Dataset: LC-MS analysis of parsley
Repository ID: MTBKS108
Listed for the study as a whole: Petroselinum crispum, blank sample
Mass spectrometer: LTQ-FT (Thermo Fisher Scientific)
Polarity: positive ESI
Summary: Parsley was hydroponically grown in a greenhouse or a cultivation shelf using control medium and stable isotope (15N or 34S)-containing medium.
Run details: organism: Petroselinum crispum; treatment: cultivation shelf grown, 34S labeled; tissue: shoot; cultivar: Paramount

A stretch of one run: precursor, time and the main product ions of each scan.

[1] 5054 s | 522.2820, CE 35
High (>50%) at m/z 337.3210.
Mid (10-50%) at m/z 503.6080.
Low (<10%) at m/z 504.3467 / 184.0044.

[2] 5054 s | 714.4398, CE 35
High (>50%) at m/z 696.4498 / 678.7485.
Mid (10-50%) at m/z 698.3489 / 695.2254 / 661.3585 / 625.6281 / 617.7225 / 535.7354 / 517.7136 / 516.5413.

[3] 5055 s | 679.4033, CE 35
High (>50%) at m/z 661.5286 / 519.4504.
Mid (10-50%) at m/z 660.7456 / 625.5060 / 605.3189 / 537.6880 / 520.5738 / 517.4725 / 499.4041 / 257.1047.

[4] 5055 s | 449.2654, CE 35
High (>50%) at m/z 337.3334.
Mid (10-50%) at m/z 431.2585.
Low (<10%) at m/z 430.4762 / 351.2789 / 263.2707 / 245.3009 / 186.9951 / 169.0354.

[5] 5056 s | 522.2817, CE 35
High (>50%) at m/z 337.3774.
Mid (10-50%) at m/z 504.3640 / 503.5717.

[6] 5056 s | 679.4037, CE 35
High (>50%) at m/z 661.4168 / 520.4300 / 519.4237.
Mid (10-50%) at m/z 660.5703 / 643.5840 / 635.4064 / 537.3559 / 517.5841 / 337.3143 / 257.2742.

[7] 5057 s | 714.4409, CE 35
High (>50%) at m/z 696.8223 / 695.6389 / 517.4397.
Mid (10-50%) at m/z 691.9460 / 685.9990 / 681.7681 / 667.4941 / 661.3689 / 581.6256 / 293.3512.

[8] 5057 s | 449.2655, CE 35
High (>50%) at m/z 337.3750.
Mid (10-50%) at m/z 431.2665.
Low (<10%) at m/z 430.4339 / 412.8323 / 403.1627 / 389.4684 / 245.1937 / 187.1110 / 168.9972.

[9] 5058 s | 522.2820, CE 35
High (>50%) at m/z 337.2974.
Mid (10-50%) at m/z 504.3199.
Low (<10%) at m/z 503.4126 / 184.0195.

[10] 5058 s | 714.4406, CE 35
High (>50%) at m/z 696.6020 / 695.6114 / 499.4946.
Mid (10-50%) at m/z 697.5407 / 668.1545 / 661.5963 / 654.8582 / 560.1666 / 517.2880 / 497.5858.

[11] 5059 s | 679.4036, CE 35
High (>50%) at m/z 661.4728 / 519.4375.
Mid (10-50%) at m/z 660.5247 / 643.5920 / 537.2660 / 520.4651 / 517.4538 / 239.2310.
Low (<10%) at m/z 538.3730 / 257.1655.

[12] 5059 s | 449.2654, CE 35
High (>50%) at m/z 337.3885.
Mid (10-50%) at m/z 431.2077.
Low (<10%) at m/z 430.4063 / 391.2019 / 388.4403 / 263.2911 / 245.2349 / 187.0090 / 169.0159.

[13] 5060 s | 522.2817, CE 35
High (>50%) at m/z 337.3301.
Mid (10-50%) at m/z 504.2700.
Low (<10%) at m/z 503.4264 / 184.1321.

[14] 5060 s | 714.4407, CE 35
High (>50%) at m/z 695.7095 / 517.4440.
Mid (10-50%) at m/z 683.8912 / 677.8511 / 668.2070 / 661.6037 / 567.2884 / 535.7873 / 428.6559 / 246.2542.

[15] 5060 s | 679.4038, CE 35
High (>50%) at m/z 520.5530 / 519.4543.
Mid (10-50%) at m/z 661.5363 / 660.4415 / 538.3830 / 537.4046 / 517.5785 / 239.1526.
Low (<10%) at m/z 355.2393 / 257.2350.

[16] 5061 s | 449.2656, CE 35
High (>50%) at m/z 337.3196.
Mid (10-50%) at m/z 431.1505.
Low (<10%) at m/z 430.4084 / 263.2883 / 245.1381 / 186.9906 / 168.9712.

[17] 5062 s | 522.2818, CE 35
High (>50%) at m/z 337.3029.
Mid (10-50%) at m/z 504.3885.
Low (<10%) at m/z 503.5082.

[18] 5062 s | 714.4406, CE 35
High (>50%) at m/z 696.4307 / 695.5372 / 517.2554.
Mid (10-50%) at m/z 661.4229 / 653.5040 / 633.6839 / 571.6098 / 536.5161 / 466.3882 / 433.0229.

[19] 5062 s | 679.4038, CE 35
High (>50%) at m/z 519.5364.
Mid (10-50%) at m/z 661.6160 / 660.9322 / 538.3530 / 537.3970 / 520.5788 / 517.4846 / 337.3044 / 239.2679.
Low (<10%) at m/z 635.3055.

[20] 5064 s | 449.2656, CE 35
High (>50%) at m/z 337.2856.
Mid (10-50%) at m/z 431.1732.
Low (<10%) at m/z 430.4391 / 263.2616 / 245.2602 / 187.0337 / 169.0344.

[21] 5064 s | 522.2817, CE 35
High (>50%) at m/z 337.3050.
Mid (10-50%) at m/z 504.3614 / 503.5984.
Low (<10%) at m/z 184.0223.

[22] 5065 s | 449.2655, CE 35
High (>50%) at m/z 337.3664.
Mid (10-50%) at m/z 431.2787.
Low (<10%) at m/z 263.3028 / 245.2100 / 187.0724 / 168.9948.

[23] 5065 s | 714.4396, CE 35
High (>50%) at m/z 696.7476 / 696.0521 / 601.6022 / 517.4936.
Mid (10-50%) at m/z 682.6606 / 670.2582 / 657.6038 / 633.4925 / 542.6659 / 253.0803.

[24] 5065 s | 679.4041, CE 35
High (>50%) at m/z 520.4748 / 519.4598.
Mid (10-50%) at m/z 661.4647 / 660.3763 / 537.3600 / 337.2997 / 257.2192 / 239.1354.
Low (<10%) at m/z 635.1448 / 538.3945.

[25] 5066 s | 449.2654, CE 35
High (>50%) at m/z 337.2741.
Mid (10-50%) at m/z 431.1206.
Low (<10%) at m/z 267.1857 / 263.2527 / 245.1653 / 169.0175.

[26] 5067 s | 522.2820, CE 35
High (>50%) at m/z 337.3129.
Mid (10-50%) at m/z 504.3420.
Low (<10%) at m/z 503.4669 / 183.9987.

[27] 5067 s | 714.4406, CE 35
High (>50%) at m/z 696.6625 / 695.6233 / 661.6092 / 643.7176 / 512.8494 / 328.2054.
Mid (10-50%) at m/z 685.3036 / 670.0710 / 516.4230 / 444.8162.

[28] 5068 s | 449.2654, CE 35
High (>50%) at m/z 431.1358 / 337.3452.
Low (<10%) at m/z 277.0701 / 263.1928 / 245.2445 / 187.0207 / 169.0210.

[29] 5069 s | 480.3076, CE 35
High (>50%) at m/z 339.3542.
Low (<10%) at m/z 462.4187.

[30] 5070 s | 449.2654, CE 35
High (>50%) at m/z 337.2892.
Mid (10-50%) at m/z 431.1111.
Low (<10%) at m/z 263.3290 / 245.2755 / 169.0280.

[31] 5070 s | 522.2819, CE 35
High (>50%) at m/z 337.3068.
Mid (10-50%) at m/z 504.2973.
Low (<10%) at m/z 503.5251 / 184.0404.

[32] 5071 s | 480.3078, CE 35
High (>50%) at m/z 339.3311.
Low (<10%) at m/z 462.3944.

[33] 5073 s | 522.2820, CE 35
High (>50%) at m/z 337.3120.
Mid (10-50%) at m/z 504.3542 / 503.4196.
Low (<10%) at m/z 184.1031.

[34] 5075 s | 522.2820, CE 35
High (>50%) at m/z 337.3253.
Mid (10-50%) at m/z 503.5901.
Low (<10%) at m/z 504.3567 / 184.1086.

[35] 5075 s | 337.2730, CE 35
High (>50%) at m/z 263.1733 / 245.2231 / 175.1281 / 121.0600.
Mid (10-50%) at m/z 319.2751 / 163.1583 / 161.1582 / 147.0430 / 135.0309 / 133.0735.

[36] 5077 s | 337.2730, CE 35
High (>50%) at m/z 319.3806 / 263.2473 / 245.2152 / 161.1382 / 121.0731.
Mid (10-50%) at m/z 175.1208 / 163.0411 / 149.1257 / 147.1050 / 132.9815.

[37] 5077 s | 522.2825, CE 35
High (>50%) at m/z 337.3276.
Mid (10-50%) at m/z 504.2805 / 503.4103.
Low (<10%) at m/z 184.0996.

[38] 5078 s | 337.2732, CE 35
High (>50%) at m/z 319.2830 / 263.3111 / 245.2264 / 135.0752 / 121.0265.
Mid (10-50%) at m/z 175.2145 / 161.0433 / 149.0122 / 147.0966 / 109.0481.

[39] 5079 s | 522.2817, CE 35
High (>50%) at m/z 337.3192.
Mid (10-50%) at m/z 504.3757 / 503.4595.
Low (<10%) at m/z 184.0735.

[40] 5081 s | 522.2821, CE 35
High (>50%) at m/z 337.3312.
Mid (10-50%) at m/z 504.3662 / 503.5598.
Low (<10%) at m/z 184.1139.

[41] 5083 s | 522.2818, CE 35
High (>50%) at m/z 337.3079.
Mid (10-50%) at m/z 504.4253 / 503.4015.
Low (<10%) at m/z 184.0388.

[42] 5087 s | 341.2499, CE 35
High (>50%) at m/z 323.2959.
Low (<10%) at m/z 305.2659 / 247.2537 / 245.1712 / 243.2205 / 231.1407 / 217.0807 / 149.0872 / 135.0831 / 121.0823.

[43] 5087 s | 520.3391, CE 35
High (>50%) at m/z 502.3902.
Mid (10-50%) at m/z 184.0728.
Low (<10%) at m/z 461.1934 / 379.3898.

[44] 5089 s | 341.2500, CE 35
High (>50%) at m/z 323.2082.
Low (<10%) at m/z 247.1695 / 245.1189 / 243.2491 / 231.1824 / 217.0630 / 149.1537 / 135.1073 / 121.0383 / 108.9984.

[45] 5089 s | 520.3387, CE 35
High (>50%) at m/z 502.4042.
Mid (10-50%) at m/z 184.0866.

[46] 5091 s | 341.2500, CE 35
High (>50%) at m/z 323.2370.
Low (<10%) at m/z 305.2331 / 247.2827 / 243.2021 / 231.0859 / 217.0733 / 172.9532 / 149.1147 / 135.0711 / 120.9531.

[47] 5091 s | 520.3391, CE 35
High (>50%) at m/z 502.4020.
Mid (10-50%) at m/z 183.9886.

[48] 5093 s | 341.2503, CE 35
High (>50%) at m/z 323.2476.
Low (<10%) at m/z 305.2223 / 259.1862 / 247.2354 / 245.2018 / 231.2664 / 217.1515 / 149.0524 / 135.1269 / 121.1060.

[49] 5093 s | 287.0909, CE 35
High (>50%) at m/z 203.0152.
Low (<10%) at m/z 214.9782 / 202.0079 / 201.0006.

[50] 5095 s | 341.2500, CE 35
High (>50%) at m/z 323.2972.
Mid (10-50%) at m/z 322.6618.
Low (<10%) at m/z 299.2925 / 247.2070 / 243.1359 / 231.1753 / 217.2061 / 149.1230 / 135.1451 / 121.0701.

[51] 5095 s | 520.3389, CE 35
High (>50%) at m/z 502.3846.
Mid (10-50%) at m/z 184.0849.

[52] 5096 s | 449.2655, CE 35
High (>50%) at m/z 337.3001.
Mid (10-50%) at m/z 431.0926.
Low (<10%) at m/z 413.2304 / 263.2155 / 169.0222.

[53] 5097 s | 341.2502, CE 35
High (>50%) at m/z 323.2762.
Low (<10%) at m/z 247.1879 / 245.1827 / 243.1988 / 231.1678 / 217.1276 / 149.1152 / 134.9976 / 121.0372 / 109.0351.

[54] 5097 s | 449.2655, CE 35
High (>50%) at m/z 432.1922 / 337.2910.
Mid (10-50%) at m/z 431.0658 / 169.0468.
Low (<10%) at m/z 414.4967 / 403.1584 / 391.2803 / 356.8828 / 269.1430 / 267.1109.

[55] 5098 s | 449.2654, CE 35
High (>50%) at m/z 337.3055.
Mid (10-50%) at m/z 431.1395.
Low (<10%) at m/z 263.2087 / 245.2289 / 169.0567.

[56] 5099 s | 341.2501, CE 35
High (>50%) at m/z 323.2604.
Low (<10%) at m/z 322.2953 / 305.3366 / 299.3256 / 245.2397 / 231.2169 / 217.1503 / 148.9604 / 135.0730 / 121.0065.

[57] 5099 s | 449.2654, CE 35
High (>50%) at m/z 432.2154 / 338.4035 / 337.2742.
Mid (10-50%) at m/z 433.0652 / 431.2382 / 169.0062.
Low (<10%) at m/z 441.9445 / 414.3797 / 246.2658 / 186.9384.

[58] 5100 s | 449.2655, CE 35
High (>50%) at m/z 337.3322.
Mid (10-50%) at m/z 431.1502.
Low (<10%) at m/z 430.4414 / 267.1609 / 263.3136 / 245.2279 / 169.0385.

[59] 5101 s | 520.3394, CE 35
High (>50%) at m/z 502.4118.
Mid (10-50%) at m/z 184.0925.

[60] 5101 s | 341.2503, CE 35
High (>50%) at m/z 323.2275.
Low (<10%) at m/z 305.2637 / 299.3133 / 247.3002 / 245.2023 / 243.2513 / 231.1949 / 217.0936 / 135.1136 / 121.1073.
